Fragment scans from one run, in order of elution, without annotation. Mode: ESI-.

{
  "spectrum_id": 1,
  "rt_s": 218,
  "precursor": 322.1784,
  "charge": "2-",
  "peaks": [[57.033,1],[59.013,1],[71.013,2],[72.992,1],[75.008,6],[85.028,3],[87.007,1],[113.023,2],[129.018,1],[157.013,1],[313.174,2],[322.179,100],[469.333,6],[569.352,1]]
}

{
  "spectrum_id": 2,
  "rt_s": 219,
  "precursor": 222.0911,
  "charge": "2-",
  "peaks": [[72.992,3],[75.008,2],[79.956,4],[96.959,23],[199.088,2],[222.091,100],[347.225,1],[364.226,1],[369.175,11],[399.185,1]]
}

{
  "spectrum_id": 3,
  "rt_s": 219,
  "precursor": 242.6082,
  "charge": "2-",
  "peaks": [[59.013,1],[79.956,2],[95.952,1],[96.959,28],[98.955,1],[242.609,100],[344.127,1],[388.258,2],[427.217,1]]
}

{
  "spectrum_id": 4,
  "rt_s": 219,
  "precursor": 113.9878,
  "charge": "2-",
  "peaks": [[68.995,100],[69.998,97],[113.988,12]]
}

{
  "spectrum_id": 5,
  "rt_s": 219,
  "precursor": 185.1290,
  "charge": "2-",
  "peaks": [[58.029,100],[70.704,1],[72.044,7],[126.092,20],[132.891,1],[132.902,1],[143.118,22],[155.014,1],[185.130,61]]
}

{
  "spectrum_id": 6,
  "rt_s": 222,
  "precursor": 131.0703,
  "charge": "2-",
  "peaks": [[68.995,1],[69.033,4],[85.065,84],[113.060,2],[129.055,1],[131.071,100]]
}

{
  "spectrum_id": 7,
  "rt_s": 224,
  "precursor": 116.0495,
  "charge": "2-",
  "peaks": [[84.371,1],[116.050,100]]
}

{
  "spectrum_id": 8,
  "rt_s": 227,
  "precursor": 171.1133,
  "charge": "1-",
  "peaks": [[58.029,100],[58.941,1],[77.098,1],[77.103,2],[77.108,2],[112.076,11],[129.102,38],[171.114,46]]
}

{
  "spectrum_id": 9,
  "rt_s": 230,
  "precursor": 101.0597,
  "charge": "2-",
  "peaks": [[54.133,1],[56.595,1],[56.995,8],[60.992,5],[73.829,1],[73.890,1],[77.052,1],[77.070,2],[77.169,2],[77.954,1],[80.608,1],[84.289,2],[86.373,1],[96.234,1],[101.060,100],[107.893,1]]
}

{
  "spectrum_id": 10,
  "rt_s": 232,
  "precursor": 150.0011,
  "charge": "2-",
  "peaks": [[122.006,1],[150.001,100]]
}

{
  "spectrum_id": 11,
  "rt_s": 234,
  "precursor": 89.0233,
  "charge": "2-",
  "peaks": [[67.921,2],[70.683,2],[70.747,2],[71.012,2],[73.572,1],[76.935,2],[76.958,2],[76.963,2],[77.100,2],[80.539,3],[84.117,2],[89.023,100],[92.317,2],[92.498,2],[96.239,2],[107.247,2]]
}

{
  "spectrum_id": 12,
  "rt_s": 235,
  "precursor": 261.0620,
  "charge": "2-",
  "peaks": [[59.013,1],[79.956,12],[80.964,5],[96.959,27],[252.137,1],[261.062,100]]
}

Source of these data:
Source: Homo sapiens
Acquired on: Thermo Q Exactive HF hybrid Orbitrap
This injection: time: infancy; material: feces; clinical group: peanut allergic; allergic infant: Allergic infant; chromatography: HILIC; SeQuant ZIC-pHILIC (150 x 2.1 mm,5um)
Title: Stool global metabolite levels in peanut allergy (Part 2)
